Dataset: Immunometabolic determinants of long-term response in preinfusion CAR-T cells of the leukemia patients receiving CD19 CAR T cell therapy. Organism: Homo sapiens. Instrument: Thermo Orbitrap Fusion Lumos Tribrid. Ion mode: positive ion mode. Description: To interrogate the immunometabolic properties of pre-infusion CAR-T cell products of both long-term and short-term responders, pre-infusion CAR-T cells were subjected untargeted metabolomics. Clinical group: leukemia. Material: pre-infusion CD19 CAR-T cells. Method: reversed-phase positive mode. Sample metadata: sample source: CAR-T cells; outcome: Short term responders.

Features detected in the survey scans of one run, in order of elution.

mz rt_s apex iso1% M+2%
698.778 66 1.6e5 - -
502.825 67 8.3e5 - -
113.034 67 8.2e5 - -
482.198 67 4.0e5 - -
163.148 67 3.7e5 - -
127.050 67 3.4e5 - -
504.180 67 3.4e5 - -
180.904 67 1.8e5 - -
638.757 67 1.6e5 - -
129.066 67 6.6e5 - -
622.783 67 5.5e5 - -
171.076 67 4.8e5 - -
139.112 67 4.2e5 - -
742.742 67 3.8e5 - -
138.055 67 3.2e5 - -
107.085 67 3.2e5 - -
284.889 67 2.8e5 - -
135.044 67 2.7e5 - -
112.039 67 2.6e5 - -
183.138 67 2.3e5 - -
159.076 67 2.2e5 - -
524.806 67 1.9e5 - -
137.132 68 1.1e6 - -
146.118 68 5.6e5 - -
404.848 68 3.2e5 - -
143.070 68 2.9e5 - -
188.103 68 2.2e5 - -
862.699 68 2.1e5 - -
165.066 68 1.9e5 - -
840.716 68 1.6e5 - -
157.122 68 2.9e5 - -
203.150 68 2.0e5 - -
332.096 68 1.7e5 - -
320.866 68 1.5e5 - -
131.052 69 5.7e5 - -
132.065 69 5.2e5 - -
195.138 69 4.9e5 - -
129.091 69 2.9e5 - -
257.193 69 2.4e5 - -
270.242 69 2.4e5 - -
202.088 69 1.7e5 - -
124.039 69 7.4e5 - -
169.035 69 5.4e5 - -
449.077 69 3.4e5 - -
172.952 69 3.2e5 - -
473.440 69 3.1e5 - -
224.068 69 3.0e5 - -
121.101 69 2.9e5 - -
157.061 69 2.9e5 - -
215.912 69 2.6e5 - -
135.080 69 2.3e5 - -
394.084 69 2.1e5 - -
589.044 69 2.0e5 - -
395.080 69 1.8e5 - -
489.791 69 1.7e5 - -
282.222 69 1.5e5 - -
214.051 70 9.3e5 - -
126.055 70 5.8e5 - -
157.086 70 2.9e5 - -
255.178 70 2.5e5 - -
348.858 70 1.9e5 - -
154.942 70 1.8e5 - -
286.010 70 1.6e5 - -
379.085 70 1.6e5 - -
151.050 70 1.5e5 - -
242.115 71 1.1e6 - -
335.095 71 4.6e5 - -
169.086 71 3.4e5 - -
611.026 71 1.8e5 - -
577.127 71 1.7e5 - -
193.930 71 3.4e5 - -
111.080 71 3.2e5 - -
167.143 71 2.2e5 - -
155.143 71 1.7e5 - -
138.066 71 1.6e5 - -
135.945 72 7.0e5 - -
197.154 72 5.2e5 - -
181.159 72 4.1e5 - -
161.092 72 2.9e5 - -
103.087 72 1.8e5 - -
182.985 72 1.8e5 - -
213.185 72 1.7e5 - -
393.083 72 6.1e5 - -
368.023 72 5.6e5 - -
605.023 72 4.9e5 - -
487.982 72 2.7e5 - -
310.114 72 2.0e5 - -
160.060 72 2.0e5 - -
144.077 72 1.7e5 - -
115.087 73 5.5e5 - -
710.139 73 4.9e5 - -
246.233 73 4.8e5 - -
165.127 73 1.8e5 - -
168.055 73 1.6e5 - -
261.037 73 1.3e6 - -
603.205 73 1.0e6 - -
688.157 73 9.1e5 23 -
765.180 73 5.4e5 - -
647.112 73 3.9e5 - -
783.217 73 3.2e5 - -
837.135 73 3.2e5 - -
759.164 73 3.1e5 - -
198.087 73 3.0e5 - -
178.282 73 2.8e5 - -
242.202 73 2.6e5 - -
397.042 73 2.5e5 - -
577.025 73 1.9e5 - -
501.039 73 1.8e5 - -
144.102 73 1.8e5 - -
371.066 73 1.7e5 - -
527.159 73 1.7e5 - -
306.003 73 1.6e5 - -
149.096 73 1.6e5 - -
145.050 74 1.2e6 - -
275.993 74 9.5e5 - -
827.180 74 8.3e5 30 -
388.181 74 8.3e5 - -
427.076 74 8.2e5 20 -
362.098 74 8.0e5 - -
495.020 74 7.5e5 - -
289.092 74 7.3e5 - -
423.064 74 7.1e5 - -
191.039 74 6.8e5 - -
342.140 74 6.6e5 - -
200.044 74 6.3e5 - -
479.047 74 6.3e5 - -
433.020 74 5.1e5 - -
396.035 74 4.9e5 - -
180.087 74 4.6e5 - -
387.040 74 4.4e5 - -
198.097 74 4.0e5 - -
821.164 74 3.7e5 - -
109.028 74 3.7e5 - -
163.060 74 3.6e5 - -
411.098 74 3.3e5 - -
367.082 74 3.2e5 - -
370.083 74 3.0e5 - -
307.103 74 2.8e5 - -
259.081 74 2.7e5 - -
443.048 74 2.7e5 - -
767.179 74 2.6e5 - -
463.070 74 2.5e5 - -
559.095 74 2.5e5 - -
369.029 74 2.4e5 - -
425.062 74 2.2e5 - -
211.552 74 2.1e5 - -
202.089 74 2.1e5 - -
1169.295 74 2.0e5 - -
431.071 74 1.8e5 - -
225.016 74 1.7e5 - -
435.018 74 1.5e5 - -
189.087 75 1.4e6 - -
139.982 75 5.9e5 - -
947.138 75 2.5e5 - -
204.087 75 2.5e5 - -
473.445 75 2.2e5 - -
199.025 75 1.9e5 - -
175.108 75 1.8e5 - -
156.066 75 2.3e5 - -
274.092 75 1.9e5 - -
592.996 75 1.9e5 - -
112.076 75 1.6e5 - -
174.033 76 6.0e5 - -
426.991 76 2.6e5 - -
203.114 76 2.1e5 - -
231.055 76 1.8e5 - -
608.089 77 8.2e5 25 -
652.053 77 4.0e5 27 -
405.009 77 2.1e5 - -
463.147 77 1.5e5 - -
630.070 77 8.1e5 19 -
142.948 77 5.4e5 - -
131.974 77 1.8e5 - -
186.076 77 1.7e5 - -
159.969 78 7.0e5 - -
139.050 78 4.4e5 - -
176.972 78 3.5e5 - -
143.997 78 3.1e5 - -
382.866 78 2.6e5 - -
255.232 78 1.8e5 - -
141.066 79 8.9e5 - -
172.977 79 4.0e5 - -
262.907 79 3.6e5 - -
114.055 80 7.0e5 - -
259.245 80 3.5e5 - -
130.982 80 3.3e5 - -
149.961 80 2.9e5 - -
604.043 80 2.0e5 - -
199.133 80 1.6e5 - -
172.992 80 1.6e5 - -
582.061 80 8.4e5 17 -
183.174 80 4.0e5 - -
138.055 80 3.3e5 - -
153.998 80 2.5e5 - -
164.057 80 2.1e5 - -
168.013 80 1.7e5 - -
130.050 81 7.2e5 - -
125.986 81 3.9e5 - -
113.034 81 8.2e5 - -
113.964 81 7.9e5 - -
124.039 81 6.8e5 - -
125.036 81 5.6e5 - -
149.060 81 2.1e5 - -
157.011 82 5.1e5 - -
140.070 82 1.7e5 - -
118.943 82 8.1e5 - -
178.993 82 1.5e5 - -
169.061 84 2.2e5 - -
118.943 84 7.6e5 - -
163.940 85 6.0e5 - -
135.945 86 8.8e5 - -
130.050 86 7.2e5 - -
215.912 86 1.6e5 - -
376.096 86 1.5e5 - -
174.039 86 7.7e5 - -
177.956 86 1.9e5 - -
190.013 86 1.7e5 - -
136.953 87 3.3e5 - -
378.962 87 2.9e5 - -
466.984 87 2.7e5 - -
102.970 87 2.6e5 - -
423.960 87 2.3e5 - -
445.002 87 2.0e5 - -
671.061 87 1.1e6 20 -
649.079 87 1.1e6 24 -
137.132 87 1.1e6 - -
113.034 87 8.2e5 - -
369.007 87 7.5e5 - -
124.039 87 6.5e5 - -
693.043 87 3.7e5 - -
185.154 87 3.6e5 - -
381.000 87 2.7e5 - -
146.118 87 2.1e5 - -
460.967 87 1.8e5 - -
488.966 87 1.6e5 - -
213.016 87 1.5e5 - -
277.103 88 6.4e5 - -
371.124 88 3.8e5 - -
476.939 88 2.8e5 - -
112.050 88 8.3e5 - -
125.130 88 7.8e5 - -
137.132 89 9.2e5 - -
450.173 90 1.1e6 21 -
244.093 90 8.4e5 - -
266.075 90 7.2e5 - -
338.145 90 6.8e5 - -
178.284 90 6.2e5 - -
127.087 90 4.5e5 - -
202.089 90 2.5e5 - -
131.034 90 1.7e5 - -
191.049 90 1.5e6 - -
127.133 90 1.4e6 - -
170.100 90 8.6e5 - -
321.228 90 3.7e5 - -
226.061 90 3.7e5 - -
305.185 90 3.6e5 - -
414.342 90 3.6e5 - -
142.050 90 3.3e5 - -
429.306 90 2.9e5 - -
317.212 90 2.7e5 - -
484.247 90 2.6e5 - -
210.089 90 2.6e5 - -
201.070 90 1.6e5 - -
303.217 91 1.6e5 - -
484.117 92 8.0e5 25 -
112.050 92 2.6e5 - -
160.133 92 1.6e5 - -
490.012 92 1.5e5 - -
124.039 92 6.6e5 - -
392.034 92 6.0e5 - -
242.562 92 5.1e5 43 -
131.052 92 4.9e5 - -
127.075 92 4.5e5 - -
162.076 92 3.8e5 - -
125.096 92 3.7e5 - -
145.097 92 3.7e5 - -
146.093 92 2.9e5 - -
739.097 92 2.8e5 - -
446.988 92 2.1e5 - -
137.071 92 2.1e5 - -
147.113 92 2.0e5 - -
499.967 92 2.0e5 - -
140.071 92 1.8e5 - -
277.180 92 1.6e5 - -
522.137 92 1.6e5 - -
139.050 93 1.3e6 - -
717.115 93 6.8e5 - -
173.092 93 4.1e5 - -
224.068 93 3.7e5 - -
358.104 93 3.1e5 - -
473.444 93 3.0e5 - -
401.989 93 2.7e5 - -
150.055 93 2.4e5 - -
130.086 93 2.4e5 - -
374.526 93 1.8e5 - -
404.028 93 1.8e5 - -
437.966 93 1.7e5 - -
428.008 93 1.6e5 - -
174.149 94 9.5e5 - -
664.117 94 4.7e5 69 -
332.562 94 4.7e5 53 -
262.175 94 3.8e5 - -
727.123 94 3.6e5 - -
733.110 94 3.3e5 - -
542.068 94 3.2e5 - -
207.043 94 3.2e5 - -
712.111 94 2.9e5 - -
178.287 94 2.8e5 - -
119.035 94 2.6e5 - -
153.041 94 2.1e5 - -
174.991 94 2.1e5 - -
168.065 94 2.0e5 - -
386.047 94 1.2e6 12 -
330.073 94 1.1e6 - -
371.036 94 4.3e5 - -
133.032 94 4.2e5 - -
123.117 94 3.3e5 - -
146.027 94 2.2e5 - -
150.058 95 9.6e5 - -
102.128 95 7.0e5 - -
295.066 95 4.5e5 - -
129.102 95 3.5e5 - -
175.002 95 2.5e5 - -
138.043 95 2.5e5 - -
132.121 95 1.8e5 - -
408.029 95 1.5e5 - -
201.087 95 1.5e5 - -
128.951 96 3.9e5 - -
186.956 97 4.4e5 - -
223.988 97 1.6e5 - -
113.034 98 7.8e5 - -
182.985 98 3.5e5 - -
139.963 98 1.7e5 - -
130.966 98 2.6e5 - -
116.053 98 2.3e5 - -
114.971 98 1.9e5 - -
269.249 99 1.1e6 - -
113.964 99 1.1e6 - -
139.982 99 1.0e6 - -
158.003 99 5.8e5 - -
120.024 99 2.5e5 - -
128.019 99 2.9e5 - -
137.132 100 9.4e5 - -
132.037 101 7.8e5 - -
133.042 101 1.9e5 - -
178.283 102 2.9e5 - -
469.013 102 1.8e5 - -
292.005 103 5.8e5 - -
201.123 103 2.5e5 - -
110.009 103 2.2e5 - -
309.992 103 1.8e5 - -
459.010 103 1.7e5 - -
459.058 103 1.5e5 - -
197.059 103 1.4e6 8 -
447.030 103 1.4e6 13 14
179.049 103 1.3e6 9 -
415.094 103 8.6e5 14 -
417.070 103 8.2e5 18 -
151.054 103 7.2e5 - -
431.058 103 6.8e5 18 -
140.009 103 6.3e5 14 18
627.110 103 4.0e5 - -
281.012 103 3.4e5 - -
129.018 103 2.7e5 - -
296.984 103 2.6e5 - -
265.034 103 2.6e5 - -
437.075 103 2.5e5 - -
205.981 103 2.5e5 - -
444.028 103 2.0e5 - -
223.992 103 2.0e5 - -
415.080 103 1.9e5 - -
341.018 103 1.7e5 - -
545.007 103 1.7e5 - -
314.059 103 1.7e5 - -
439.051 103 1.5e5 - -
132.037 104 1.4e6 - -
141.015 104 1.4e6 8 -
131.031 104 1.2e6 - -
241.023 104 9.8e5 9 -
402.033 104 9.1e5 15 -
160.032 104 7.3e5 - -
218.035 104 6.5e5 - -
437.028 104 5.8e5 - -
130.024 104 5.3e5 - -
235.015 104 5.1e5 - -
247.008 104 5.0e5 - -
113.020 104 4.7e5 - -
133.043 104 3.7e5 - -
114.026 104 3.3e5 - -
216.033 104 2.9e5 - -
142.021 104 2.8e5 - -
424.015 104 2.7e5 - -
213.080 104 2.6e5 - -
150.048 104 2.5e5 - -
267.023 104 2.5e5 - -
112.014 104 2.4e5 - -
332.983 104 1.9e5 - -
138.066 104 1.6e5 - -
114.073 104 1.6e5 - -
529.035 104 3.9e5 - -
